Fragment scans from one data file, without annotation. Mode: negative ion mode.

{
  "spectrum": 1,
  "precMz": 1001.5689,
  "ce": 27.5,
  "MZ": [327.218, 293.212, 397.135, 415.146, 211.133, 171.102, 229.144, 71.013, 89.023, 101.023, 328.221, 309.207, 707.349, 85.028, 195.138, 725.358, 125.023, 291.197, 113.023, 691.355, 294.216, 603.426],
  "intensity": [100, 55, 28, 23, 14, 14, 12, 11, 9, 9, 8, 8, 7, 7, 5, 5, 5, 4, 4, 4, 4, 3]
}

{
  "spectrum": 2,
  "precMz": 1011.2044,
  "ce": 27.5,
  "MZ": [489.104, 285.040, 284.033, 255.030, 227.035, 490.107, 229.050, 256.034, 286.045, 257.045, 228.038, 107.013, 163.003],
  "intensity": [100, 76, 75, 60, 28, 11, 10, 6, 5, 5, 2, 2, 2]
}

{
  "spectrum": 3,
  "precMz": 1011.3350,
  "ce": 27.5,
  "MZ": [609.146, 300.027, 271.025, 255.030, 610.149, 401.181, 301.032, 243.030, 272.029, 151.003],
  "intensity": [100, 85, 40, 19, 14, 14, 9, 7, 3, 3]
}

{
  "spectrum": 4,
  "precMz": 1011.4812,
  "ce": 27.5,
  "MZ": [925.480, 779.422, 71.013, 101.023, 89.023, 865.458, 907.469, 926.485, 737.412, 85.028, 125.023, 883.470, 163.060, 87.007, 113.023, 73.028, 119.034, 143.034, 103.039, 127.039, 967.489, 97.028],
  "intensity": [100, 42, 39, 30, 28, 27, 24, 24, 23, 23, 23, 22, 18, 17, 16, 15, 12, 10, 9, 9, 8, 8]
}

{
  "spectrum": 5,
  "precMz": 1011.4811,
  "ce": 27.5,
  "MZ": [925.480, 71.013, 779.422, 101.023, 85.028, 865.459, 89.023, 907.469, 125.023, 737.412, 883.469, 926.484, 87.007, 163.060, 113.023, 73.028, 127.039, 119.034, 103.039, 143.034, 97.028, 780.425],
  "intensity": [100, 47, 45, 35, 33, 30, 29, 28, 25, 24, 23, 22, 21, 19, 16, 15, 11, 10, 10, 10, 9, 8]
}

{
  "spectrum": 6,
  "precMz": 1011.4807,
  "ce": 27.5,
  "MZ": [925.480, 779.423, 71.013, 101.023, 865.458, 85.028, 89.023, 926.483, 737.412, 883.470, 125.023, 907.470, 87.008, 163.060, 113.023, 73.028, 119.034, 103.039, 127.039, 780.426, 143.034, 97.028],
  "intensity": [100, 46, 44, 38, 32, 32, 31, 31, 28, 27, 26, 23, 23, 22, 20, 18, 13, 12, 12, 11, 10, 9]
}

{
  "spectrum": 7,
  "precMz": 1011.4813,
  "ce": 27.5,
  "MZ": [925.481, 71.013, 779.422, 101.023, 865.459, 89.023, 85.028, 926.486, 883.471, 737.412, 907.469, 125.023, 87.008, 113.023, 163.060, 73.028, 103.039, 119.034, 127.039, 143.034, 97.028, 780.426],
  "intensity": [100, 41, 38, 32, 28, 25, 25, 24, 24, 23, 23, 21, 18, 17, 17, 13, 12, 10, 10, 9, 8, 7]
}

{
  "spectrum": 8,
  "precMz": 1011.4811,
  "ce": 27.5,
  "MZ": [925.481, 779.422, 71.013, 865.459, 101.023, 85.028, 89.023, 125.023, 737.413, 907.471, 883.472, 87.007, 926.482, 113.023, 163.060, 73.028, 119.034, 143.034, 127.039, 97.028, 103.039, 780.423],
  "intensity": [100, 48, 43, 33, 33, 32, 31, 29, 24, 24, 24, 23, 23, 17, 17, 16, 11, 10, 10, 8, 8, 8]
}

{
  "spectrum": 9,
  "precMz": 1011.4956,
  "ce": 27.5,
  "MZ": [1011.495, 289.072, 137.023, 125.023, 109.028, 245.082, 165.018, 285.041, 303.051, 203.071, 123.044, 993.484, 205.050, 177.019, 187.039, 151.039, 161.060, 97.028, 277.217, 149.023, 83.013, 179.034],
  "intensity": [100, 79, 39, 38, 29, 25, 23, 23, 22, 20, 19, 17, 13, 12, 11, 10, 10, 10, 9, 9, 9, 9]
}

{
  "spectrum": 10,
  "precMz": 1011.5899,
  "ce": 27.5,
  "MZ": [293.212, 397.135, 277.217, 415.146, 71.012, 89.023, 101.023, 275.202, 294.216, 113.023, 379.124, 195.138, 235.082, 125.023, 223.133, 179.056, 278.220, 161.045, 398.138, 691.356, 97.028, 119.033],
  "intensity": [100, 36, 35, 13, 12, 9, 8, 8, 7, 6, 5, 5, 5, 5, 4, 3, 3, 3, 3, 3, 2, 2]
}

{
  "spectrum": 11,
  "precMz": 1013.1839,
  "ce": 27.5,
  "MZ": [505.099, 300.027, 271.025, 301.034, 255.030, 506.102, 151.003, 243.030, 272.029, 178.998, 463.088, 227.035],
  "intensity": [100, 67, 40, 26, 19, 13, 7, 7, 4, 3, 2, 2]
}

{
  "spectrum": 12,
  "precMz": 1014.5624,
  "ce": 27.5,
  "MZ": [293.212, 294.214, 295.219, 185.799, 152.130],
  "intensity": [100, 77, 54, 43, 41]
}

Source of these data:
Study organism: Dioscorea bulbifera
MS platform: Q Exactive
Title: Reference metabolome of Dioscorea bulbifera, several tissues, redundant spectra removed
